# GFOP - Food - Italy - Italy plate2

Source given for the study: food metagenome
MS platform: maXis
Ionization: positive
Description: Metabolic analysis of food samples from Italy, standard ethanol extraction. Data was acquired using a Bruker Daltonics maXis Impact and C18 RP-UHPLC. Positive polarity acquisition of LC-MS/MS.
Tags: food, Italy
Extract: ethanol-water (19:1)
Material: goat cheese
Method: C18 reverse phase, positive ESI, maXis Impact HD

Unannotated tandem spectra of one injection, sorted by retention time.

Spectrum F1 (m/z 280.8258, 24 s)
110.0717[10000],156.0776[3958],84.0820[3625],129.1020[1973],86.0963[1279],267.1088[1085],173.1302[999],231.1238[917],151.0879[827],158.1008[779],221.1070[750],111.0726[719],84.0443[693],72.0819[689],93.0448[668],249.1007[668],95.0617[624],70.0688[448],176.0792[418],176.1190[414],83.0642[409],104.0535[405]

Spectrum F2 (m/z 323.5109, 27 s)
175.1190[10000],305.1612[5083],70.0669[3306],120.0814[3079],112.0874[2937],263.1392[2019],262.1545[1877],246.1112[1779],158.0932[1538],116.0704[1416],110.0718[1290],288.1338[1179],200.1081[1159],98.0606[975],259.1552[916],176.1224[912],140.0814[892],130.0970[853],306.1613[817],242.1300[787],115.0874[757],157.1072[692]

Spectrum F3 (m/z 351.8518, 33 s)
129.1024[10000],136.0753[8696],84.0819[3518],86.0965[1821],240.1334[1708],137.0820[1550],104.0542[1285],127.0842[1178],240.0973[975],205.0986[941],167.0852[885],133.0292[733],195.0767[609],257.1707[564],257.1255[536],222.1227[513],140.0696[496],165.1053[490],278.1556[485],150.0604[479],209.0946[479],212.1049[479]

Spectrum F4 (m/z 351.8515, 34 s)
129.1031[10000],136.0760[9263],84.0821[3269],86.0971[1433],127.0864[1322],240.1335[1288],104.0534[1266],119.0501[1099],205.0986[1099],212.1023[1049],185.0578[814],167.0802[792],195.0734[781],130.1073[764],137.0779[720],130.0869[703],188.0762[692],226.1152[681],195.1121[625],84.0439[613],129.0681[608],175.0888[597]

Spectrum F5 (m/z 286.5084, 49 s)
129.1016[10000],84.0818[3118],70.0661[1390],138.1258[843],110.0701[530],116.0707[524],120.0658[476],130.1058[476],240.1330[476],258.1446[464]

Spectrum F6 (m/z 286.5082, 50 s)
129.1029[10000],84.0819[3972],70.0663[1273],72.0815[840],240.1348[714],130.1068[654],74.0610[535],102.0576[475],213.0859[447],138.1248[401],228.1706[366],200.1724[348],110.0740[345],120.0653[334],101.1069[331],226.1563[331],127.0880[327],183.1529[327],205.0940[320],211.1439[310],184.1537[306],84.0459[302]

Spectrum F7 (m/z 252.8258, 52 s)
129.1030[10000],84.0818[4871],138.1285[1153],70.0675[1085],72.0824[1044],183.1482[731],130.1040[719],226.1541[490],111.0929[450],110.0693[378],130.0479[370],84.0471[358],102.0542[354],211.1478[345]

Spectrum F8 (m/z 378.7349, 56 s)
129.1020[10000],276.1552[1644],226.1564[1437],84.0814[1057],183.1492[914],325.2166[820],300.6927[805],70.0651[450],110.0717[450],157.0949[450],375.2256[405],130.1024[390],259.1320[375]

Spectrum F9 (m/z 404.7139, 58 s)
129.1029[10000],212.1037[5303],136.0748[5254],130.0501[4165],240.0987[3369],84.0448[2458],275.1719[2301],147.0761[2253],84.0809[2130],292.1632[1863],86.0980[1349],195.0793[1219],215.1379[1192],241.0833[1178],353.1815[1171],275.1467[1130],258.1472[1055],167.0826[986],129.0655[911],130.1021[897],213.0888[863],249.1598[842]

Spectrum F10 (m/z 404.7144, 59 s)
129.1025[10000],136.0764[5884],212.1027[3630],84.0454[3262],240.0979[3203],130.0496[2598],84.0807[2358],275.1703[1794],167.0820[1713],129.0678[1249],213.0863[1163],353.1833[1104],147.0781[1099],86.0959[1095],195.0768[1077],292.1655[1054],230.1150[959],137.0781[859],241.0797[795],258.1441[632],102.0538[627],215.1388[623]

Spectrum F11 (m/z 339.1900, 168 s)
86.0971[10000],307.1923[6304],157.1102[5752],268.1767[4116],112.0873[3643],129.1006[3247],174.1365[2961],84.0452[2930],102.0553[2910],307.6938[2891],298.6790[2864],84.0819[2786],285.2057[2773],110.0708[2551],132.1015[2220],208.1438[1682],70.0662[1604],140.0815[1559],251.1516[1545],166.0853[1318],220.1405[1305],209.1278[1299]

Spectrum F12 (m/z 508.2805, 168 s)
307.1926[10000],307.6934[3684],414.2469[2959],243.1350[2891],500.2867[2404],132.1030[2289],86.0977[2200],298.6815[2178],508.2837[2146],197.1275[1996],442.7358[1738],299.1809[1597],244.0928[1420],268.1749[1401],233.1314[1371],378.2046[1371],386.2531[1334],102.0551[1331],157.1091[1273],369.6970[1263],483.2610[1246],347.1874[1211]

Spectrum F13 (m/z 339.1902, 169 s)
86.0974[10000],157.1086[8848],307.1941[7222],112.0877[6436],84.0451[5825],268.1761[5635],102.0556[4421],129.1037[4080],298.6789[3130],174.1354[2671],307.6926[2484],84.0818[2422],132.1028[2118],285.2038[1987],70.0671[1934],337.1953[1912],226.0826[1880],233.1326[1793],191.1179[1595],140.0816[1570],240.1364[1547],197.1289[1510]

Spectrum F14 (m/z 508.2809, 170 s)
307.1936[10000],243.1336[4014],307.6928[3926],86.0973[3357],414.2460[2542],500.2931[2401],483.2684[2319],298.6807[2314],132.1026[2299],508.2787[2245],197.1292[2014],268.1765[1947],157.1074[1814],369.6968[1682],216.1003[1495],112.0882[1490],244.0943[1448],233.1318[1398],299.1779[1392],256.1349[1368],499.7707[1360],347.1884[1350]

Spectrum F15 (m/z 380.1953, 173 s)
272.1362[10000],315.1782[5947],375.1801[2913],130.0491[2729],227.1130[1858],183.1493[1509],255.1059[1477],183.1250[1288],213.0839[1220],112.0889[1165],147.0779[1159],70.0662[1024],200.1495[993],84.0458[950],273.1404[864],316.1791[797],376.1839[717],141.0989[576],129.1010[521]

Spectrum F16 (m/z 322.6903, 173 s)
175.1192[10000],288.2033[4119],183.1127[3765],84.0459[2512],181.0577[1898],200.1393[1842],86.0976[1774],158.0943[1713],155.1200[1606],116.0708[1576],102.0564[1371],130.0981[1296],271.1768[1079],199.1825[999],139.0505[912],156.1172[881],294.1400[738],226.0827[688],166.0855[676],167.0456[676],141.1034[670],199.0720[651]

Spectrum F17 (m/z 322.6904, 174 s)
175.1191[10000],288.2020[5615],84.0456[4199],86.0973[3984],183.1135[3721],155.1183[2676],116.0704[2461],200.1405[2273],158.0913[2056],181.0611[1929],102.0556[1731],271.1758[1427],156.1152[1332],294.1453[1259],130.0969[1187],139.0499[1054],166.0856[878],141.1030[848],176.1213[825],115.0887[818],199.0708[762],199.1819[735]

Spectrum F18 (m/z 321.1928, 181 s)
110.0715[10000],84.0817[4976],263.1420[3125],166.0621[2264],120.0804[1877],178.1343[1620],127.0867[1553],235.1190[1431],223.1580[1329],233.1105[1282],176.1192[1268],234.1225[1248],197.1634[1193],70.0680[1152],155.0846[1132],251.1453[1003],252.1221[834],86.0965[705],156.0819[657],233.1383[597],221.1477[576],264.1389[569]

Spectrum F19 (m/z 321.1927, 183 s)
110.0724[10000],84.0812[4089],166.0600[2158],70.0665[2080],120.0813[1805],234.1244[1798],263.1403[1699],129.1024[1439],251.1498[1346],127.0871[1178],138.0664[1079],111.0752[1036],156.0800[889],86.0960[853],223.1546[832],178.1334[797],190.1299[790],233.1158[705],197.1695[698],155.0827[691],261.1277[656],235.1188[627]

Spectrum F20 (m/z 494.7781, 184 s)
129.1020[10000],416.7338[2424],226.1535[2264],417.2348[1842],150.0573[1066],325.2222[1035],130.1050[878],84.0813[764],228.1719[669],357.2123[667],417.7352[649],342.2141[518],256.1669[485],210.1586[429],251.1069[410],227.1554[392],238.1531[390],258.1427[390],133.0338[378],359.1870[375],70.0666[373],467.2971[367]

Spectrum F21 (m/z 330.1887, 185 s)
129.1022[10000],84.0808[2378],70.0667[1220],72.0821[1184],150.0591[978],130.1046[830],226.1556[543],133.0329[481],185.0900[476],195.1120[440],205.0947[438],167.1174[414],185.1275[406],183.1509[371],110.0707[368],101.1064[345],210.1568[320],136.0753[316],240.1359[301],104.0534[292],140.1066[285],228.1699[268]

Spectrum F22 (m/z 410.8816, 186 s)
129.1020[10000],130.0651[6968],226.1541[3298],159.0910[3076],256.1430[2321],284.1404[2157],84.0815[2020],125.0710[1637],327.2012[1368],181.0977[1282],70.0671[1144],234.1090[1126],131.0667[984],209.0928[966],133.0598[952],84.0450[944],104.0525[929],238.1203[916],110.0718[889],132.0818[737],367.1769[737],155.0831[731]

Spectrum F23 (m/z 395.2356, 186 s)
129.1020[10000],136.0764[3201],84.0816[1759],110.0712[1720],275.1696[1472],231.1239[1343],84.0455[1173],292.1650[1137],167.0811[1098],284.1746[1080],130.0510[1035],226.1530[919],86.0980[903],156.0754[817],102.0553[804],266.1613[695],147.0778[627],130.1054[622],213.0862[622],195.0765[575],258.1414[536],197.1272[528]

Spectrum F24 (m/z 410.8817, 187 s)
129.1020[10000],130.0650[6968],159.0912[3279],256.1458[2463],226.1544[2206],84.0826[2150],130.1070[1714],84.0439[1570],125.0707[1549],110.0727[1493],104.0527[1462],133.0590[1205],266.1247[1031],238.1170[995],229.1548[990],385.1869[959],131.0684[955],217.0812[939],170.0588[903],284.1376[903],181.0952[893],234.1081[872]

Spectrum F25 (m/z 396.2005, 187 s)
129.1025[10000],136.0752[4197],84.0821[2239],275.1711[2113],110.0711[2030],86.0967[1719],167.0802[1428],84.0451[1356],231.1246[1356],130.0490[1069],195.0751[947],266.1601[851],226.1537[779],147.0773[750],292.1664[726],102.0547[676],213.0868[623],284.1710[618],130.1065[613],258.1521[427],156.0780[424],247.1437[422]

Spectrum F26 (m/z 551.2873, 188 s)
217.1178[10000],323.1710[4307],266.1245[2435],226.1185[1672],304.1486[1548],110.0707[1542],155.0924[1389],218.1209[1226],185.0910[1199],505.3116[1059],183.1493[1015],157.0972[1005],533.3066[980],249.0972[932],70.0671[913],298.1747[880],324.1721[861],305.1556[812],239.1314[743],295.1746[695],286.1371[689],363.1786[654]

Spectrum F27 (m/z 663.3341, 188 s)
663.3334[10000],310.1752[5176],136.0758[4465],147.1121[2529],129.1031[1917],86.0969[1176],311.1805[910],130.0853[886],354.1633[623],249.1602[602],292.1635[580],137.0784[509],84.0819[358],622.0318[339],277.1557[318],241.0815[312],326.1681[296],423.2534[287],355.1674[281],230.1155[265]

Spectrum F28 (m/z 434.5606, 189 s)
129.1022[10000],130.0650[3516],226.1548[3157],127.0866[2576],84.0816[2191],256.1440[2164],159.0913[1959],284.1395[1847],175.0905[1136],84.0448[886],234.1067[858],133.0609[815],125.0725[771],70.0660[768],362.2032[740],181.0964[716],327.2029[657],130.1045[638],385.1862[588],238.1189[565],104.0530[554],101.0713[549]

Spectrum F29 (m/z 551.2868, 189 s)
217.1184[10000],323.1711[4927],266.1250[2039],110.0710[1805],226.1183[1667],155.0933[1560],157.0970[1556],298.1756[1442],533.3052[1349],304.1497[1307],505.3133[1218],101.0716[1163],183.1495[1129],70.0665[1075],218.1192[1060],211.1445[1012],185.0925[967],286.1369[873],239.1325[793],363.1774[790],324.1745[778],280.1650[701]

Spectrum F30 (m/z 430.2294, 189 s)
129.1022[10000],84.0817[4773],372.1870[4194],130.0651[3613],86.0971[3513],355.1606[2666],84.0452[2595],132.1005[2202],226.1553[2131],200.1402[1980],256.1445[1965],127.0871[1890],240.1331[1857],327.1654[1830],284.1400[1807],243.1320[1687],110.0722[1649],130.0503[1626],102.0548[1615],244.0960[1544],159.0931[1521],228.1342[1409]

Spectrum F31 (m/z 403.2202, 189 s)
110.0711[10000],288.2018[5640],231.1233[4656],70.0669[3574],251.1552[2981],271.1821[2859],183.1491[2754],246.1626[2495],294.6905[2156],325.1871[2053],129.1040[2034],401.2876[1947],157.1081[1912],253.1709[1907],254.1621[1851],252.1073[1683],382.2557[1648],235.0816[1572],238.1645[1471],226.1540[1466],308.6874[1460],112.0883[1375]

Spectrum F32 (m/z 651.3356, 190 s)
129.1019[10000],459.2587[2856],226.1546[2578],651.3378[2515],175.0902[1321],385.1856[1181],256.1451[1115],127.0847[1028],234.1089[1019],513.2443[987],244.1639[853],362.2045[799],260.1405[770],495.2313[735],284.1387[729],130.1046[707],550.2980[637],486.2491[557],84.0809[529],569.3072[516],486.7424[503],203.0849[478]

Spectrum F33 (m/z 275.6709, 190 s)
136.0756[10000],239.1502[6470],185.1027[2576],112.0871[2245],119.0493[1965],91.0548[1421],70.0666[1157],180.1018[1036],197.1280[1027],240.1537[945],137.0788[922],72.0818[862],115.0870[793],143.0820[744],256.1772[697],86.0971[677],233.1288[528],140.0817[520],188.1075[454],157.1096[443],124.0867[425],222.1234[414]

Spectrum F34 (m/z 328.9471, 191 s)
129.1023[10000],244.1652[2250],84.0817[2205],147.1130[1738],70.0664[1658],226.1543[1447],130.0868[1361],72.0820[1035],240.1345[599],167.1177[579],157.0970[570],325.2221[496],183.1497[481],205.0972[475],185.1279[446],104.0524[409],195.1115[367],256.1661[356],139.1232[352],228.1696[342],210.1611[309],258.1436[304]

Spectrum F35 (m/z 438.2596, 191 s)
129.1021[10000],244.1649[3818],226.1550[2047],147.1120[1608],70.0666[872],84.0816[846],130.1048[784],325.2246[751],130.0860[717],72.0816[705],157.0968[658],183.1493[598],245.1673[590],369.7260[539],205.0999[450],104.0535[449],213.0866[417],256.1653[347],344.1276[333],240.1340[327],228.1673[302],231.0993[295]

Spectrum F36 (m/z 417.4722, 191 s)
110.0718[10000],231.1234[9482],230.1130[5479],129.1021[2676],213.0860[2471],325.1868[2388],70.0663[2356],252.1083[1987],183.1493[1976],266.1614[1969],84.0448[1857],249.1343[1766],84.0815[1570],211.1442[1511],176.1180[1398],232.1247[1364],227.1030[1213],133.0611[1126],224.1128[1110],221.1401[1059],217.1319[1031],235.1177[1013]

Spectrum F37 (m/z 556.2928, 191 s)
230.1136[10000],231.1224[5845],266.1602[2113],110.0713[2045],213.0862[1941],70.0659[1087],227.1024[1031],129.1024[842],232.1256[820],133.0606[809],434.2489[770],325.1848[715],462.2454[643],252.1100[582],84.0814[560],326.1723[526],266.1249[493],249.1343[486],183.1498[481],199.1069[473],479.2717[465],547.7963[457]

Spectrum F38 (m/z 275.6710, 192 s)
136.0757[10000],239.1498[5371],185.1029[2432],112.0873[2250],119.0496[1694],91.0551[1587],70.0665[1511],180.1019[1120],137.0785[1079],72.0820[927],197.1284[856],143.0802[802],86.0977[786],240.1539[684],256.1748[543],115.0865[517],110.0714[477],124.0865[462],140.0813[431],233.1275[428],175.1185[420],118.0658[382]

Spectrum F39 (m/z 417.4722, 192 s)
231.1237[10000],110.0717[8828],230.1133[4373],70.0663[2062],213.0866[2043],183.1496[1915],266.1613[1788],84.0813[1661],252.1085[1656],129.1017[1564],325.1876[1555],249.1346[1357],211.1437[1234],224.1144[1229],232.1267[1179],227.1013[1148],235.0835[1088],72.0823[981],266.1260[905],393.1899[859],133.0606[854],207.0868[828]

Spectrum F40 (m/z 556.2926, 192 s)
230.1131[10000],231.1230[5708],110.0713[2128],213.0863[1937],266.1603[1481],227.1025[1356],129.1019[1218],70.0664[1166],325.1863[941],133.0612[889],434.2504[853],232.1249[771],199.1073[671],462.2456[613],185.0909[457],157.0974[448],252.1093[444],266.1253[423],392.6946[419],326.1709[417],499.2872[415],547.7919[410]

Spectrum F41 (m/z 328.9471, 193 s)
129.1027[10000],84.0815[2377],147.1116[2350],70.0671[1738],130.0860[1425],244.1639[1351],110.0724[1265],226.1579[1138],210.1587[759],240.1328[666],325.2213[593],228.1724[526],195.1131[513],185.1312[506]

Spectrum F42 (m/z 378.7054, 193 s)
110.0713[10000],129.1022[6436],263.1387[4722],166.0607[3186],84.0816[2756],251.1501[2247],234.1236[1920],70.0662[1682],223.1551[1638],224.1749[1638],209.0915[1554],176.1185[1364],120.0806[1357],235.1200[1226],226.1174[1121],178.1338[1057],364.1750[862],264.1412[862],244.1288[843],184.1078[838],139.0864[837],336.1678[786]

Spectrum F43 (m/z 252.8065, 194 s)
110.0716[10000],120.0808[8354],129.1024[3384],84.0815[2715],103.0546[2637],176.1185[1516],70.0661[1328],139.0861[1183],209.0921[987],121.0842[878],184.1088[740],83.0613[697],224.1745[627],178.1346[548],166.0605[544],86.0970[529],223.1545[520],111.0746[496],95.0608[479],93.0450[465],235.1197[457],167.0817[444]

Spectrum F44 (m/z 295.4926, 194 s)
110.0713[10000],120.0810[5039],129.1024[4404],176.1181[2416],84.0818[1769],70.0664[1648],226.1183[1338],181.0600[1294],84.0451[1160],93.0449[898],86.0965[775],207.1511[628],234.1212[596],209.0913[574],233.1370[561],139.0869[551],235.1191[532],263.1404[500],83.0615[433],111.0725[430],166.0615[411],139.0489[402]

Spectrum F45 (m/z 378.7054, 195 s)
110.0714[10000],129.1024[6938],263.1387[3916],166.0602[2993],84.0816[2803],234.1223[2115],251.1494[1763],70.0667[1688],209.0899[1666],223.1557[1290],120.0814[1188],176.1175[1161],224.1752[1139],235.1190[1054],178.1337[952],130.1059[900],166.0879[825],226.1191[808],264.1430[758],244.1307[734],138.0674[688],88.0404[684]

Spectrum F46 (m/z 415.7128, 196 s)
231.1233[10000],110.0713[8579],230.1122[6372],272.1360[6055],315.1790[4067],375.1790[3284],403.1719[2886],70.0666[2546],183.1471[2267],213.0861[2252],129.1020[2078],84.0452[1816],84.0815[1768],227.1064[1569],133.0606[1554],252.1098[1554],101.0706[1511],266.1601[1511],255.1064[1399],325.1855[1390],200.1042[1302],249.1334[1283]

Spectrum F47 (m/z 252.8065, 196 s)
110.0714[10000],120.0802[9082],129.1027[5239],103.0557[4006],84.0803[2732],176.1177[1614],70.0675[1293],93.0445[997],139.0852[907],167.0806[817],224.1651[740],111.0783[727],244.1315[656],88.0381[649],191.0867[649],86.0961[643],91.0516[521],121.0838[502],195.1192[489]

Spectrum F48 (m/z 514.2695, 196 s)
129.1022[10000],311.1708[2825],226.1560[2600],230.1122[2399],459.2595[2378],110.0714[2020],84.0821[1854],159.0909[1714],240.1332[1659],133.0595[1573],130.0658[1556],284.1409[1476],256.1423[1429],293.1568[1429],366.2104[1144],234.1083[1106],213.0844[1093],235.1183[1076],130.1044[1046],442.2293[1046],327.2023[1042],101.0721[978]

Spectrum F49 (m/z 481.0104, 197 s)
230.1128[10000],110.0709[4602],231.1205[2803],213.0872[2451],70.0660[2238],476.7793[2002],477.2833[1893],252.1083[1576],183.1485[1506],155.0920[1227],251.1573[1177],333.1991[1115],389.2143[1064],235.0832[1026],271.1843[983],468.2671[983],227.1005[972],224.1132[968],254.1606[941],157.1043[933],129.1032[914],72.0811[898]

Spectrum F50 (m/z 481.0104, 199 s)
230.1127[10000],110.0713[4060],213.0871[3135],476.7803[2357],70.0662[2289],231.1213[2238],252.1088[1833],477.2812[1792],227.1022[1599],133.0600[1475],251.1533[1385],183.1490[1371],382.2548[1165],254.1595[1111],449.9185[1099],199.1064[1086],474.2909[1080],422.2459[953],235.0820[928],468.2668[895],333.1971[887],185.0907[877]

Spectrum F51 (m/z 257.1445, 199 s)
110.0713[10000],120.0803[3142],86.0960[1667],70.0665[831],83.0612[675],178.1311[645],93.0475[609],166.0610[579],111.0734[492],234.1250[470],217.1085[448],138.0658[435],103.0531[357],84.0814[340],84.0570[331]

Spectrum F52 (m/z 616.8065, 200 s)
217.1179[10000],323.1701[3206],397.1643[3120],269.1063[2898],304.1496[2325],391.1716[1538],298.1749[1281],218.1210[1125],226.1175[1125],305.1556[986],185.0910[949],533.3081[949],183.1482[930],70.0667[889],360.1667[867],211.1435[850],505.3103[826],286.1385[793],514.2857[772],602.3281[771],157.0975[769],540.0049[710]

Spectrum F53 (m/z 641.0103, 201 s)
230.1126[10000],231.1165[1575],213.0860[1512],519.3172[1143],554.8078[822],227.1025[816],625.8600[785],491.2848[717],638.7889[712],476.7811[675],133.0594[651],639.2905[651],110.0715[596],583.3167[591],499.2885[581],490.7805[552],583.8191[547],626.3612[536],70.0650[481],555.3052[473],314.1339[361],574.8058[330]

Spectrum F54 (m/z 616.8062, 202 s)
217.1182[10000],323.1703[3142],269.1060[2886],540.0037[2690],397.1641[2576],304.1486[1974],391.1700[1586],226.1178[1231],558.0119[1181],183.1471[1177],298.1757[1103],533.3071[1092],286.1385[1068],218.1208[1025],475.9912[899],70.0665[875],185.0916[829],360.1675[776],505.3093[735],514.2842[733],305.1553[704],211.1439[687]

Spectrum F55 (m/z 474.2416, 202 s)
229.1540[10000],269.1076[7183],129.1023[6719],397.1648[6328],391.1736[4324],110.0700[3542],323.1703[3257],130.0638[2305],294.1215[2229],266.1230[2197],84.0816[2039],70.0677[1993],398.1685[1866],226.1537[1746],276.1081[1733],230.1553[1594],226.1183[1581],101.0714[1505],249.0951[1498],173.1296[1289],181.0956[1263],380.1381[1213]

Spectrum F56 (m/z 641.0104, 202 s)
230.1122[10000],231.1159[1283],519.3126[1050],583.3175[952],490.7821[947],213.0860[917],476.7855[820],227.1019[818],133.0600[790],583.8210[786],499.2950[704],554.8071[669],199.1067[543],110.0712[535],625.8580[528],491.3140[510],638.7925[510],626.3630[505],314.1354[483],520.3152[449],491.2765[426],555.3030[396]

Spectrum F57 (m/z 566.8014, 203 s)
279.1330[10000],226.1541[2313],512.2806[1949],230.1133[1902],280.1372[1681],119.0817[1520],129.1017[1398],287.1344[1055],484.2886[952],70.0664[944],86.0970[609],495.2554[607],195.0759[543],556.3109[429],84.0821[400],216.0969[399],415.2319[399],513.2813[390],441.2455[372],327.2065[360],202.1183[351],182.0823[344]

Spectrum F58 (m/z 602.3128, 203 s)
200.1389[10000],244.0925[4976],228.1336[4067],216.0981[2981],342.1750[2025],375.1859[1960],183.1121[1915],155.1185[1459],471.2211[1458],243.1331[1431],141.1022[1323],201.1410[1194],357.1748[1041],86.0961[883],341.1349[787],358.1604[776],325.1497[773],339.1662[758],226.0811[694],199.0702[693],385.1720[681],585.2881[591]

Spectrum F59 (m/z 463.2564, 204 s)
279.1331[10000],280.1365[1605],157.1337[1559],70.0664[807],86.0973[510],182.0813[506],233.1284[325]

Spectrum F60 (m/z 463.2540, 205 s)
279.1330[10000],280.1367[1917],157.1330[1754],70.0665[1584],86.0971[1003],233.1287[386],185.1294[305],182.0808[238],158.1371[226]

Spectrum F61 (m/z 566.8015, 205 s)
279.1331[10000],129.1017[3042],226.1558[2893],230.1117[1857],287.1335[1609],119.0811[1257],512.2818[1251],280.1351[1238],70.0653[1088],173.1274[919],195.0739[906],441.2430[834],484.2839[684],231.1185[632],495.2583[619],110.0728[554],86.0959[547],116.0691[528],323.1705[502]

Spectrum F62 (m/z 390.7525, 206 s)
110.0717[10000],129.1023[8921],70.0657[3198],147.0763[3149],84.0815[2871],226.1536[2136],244.1291[2120],377.1916[2092],136.0763[1946],266.1598[1913],183.1496[1880],181.1325[1603],310.1736[1570],130.0483[1276],341.2533[1226],120.0799[1172],217.1322[1144],155.0932[1046],341.1823[975],244.1643[883],245.1281[867],274.1505[834]

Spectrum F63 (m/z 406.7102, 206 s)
143.1173[10000],230.1124[8027],227.1017[6958],185.0919[5840],199.1074[5420],157.0968[5034],314.1338[4807],86.0969[4211],213.0867[4041],171.1122[3174],70.0660[2791],133.0603[1678],129.1019[1298],296.1227[1298],102.0551[1293],167.0818[1262],228.1037[1188],326.1699[1011],144.1205[994],240.1365[992],315.1375[912],258.1439[818]
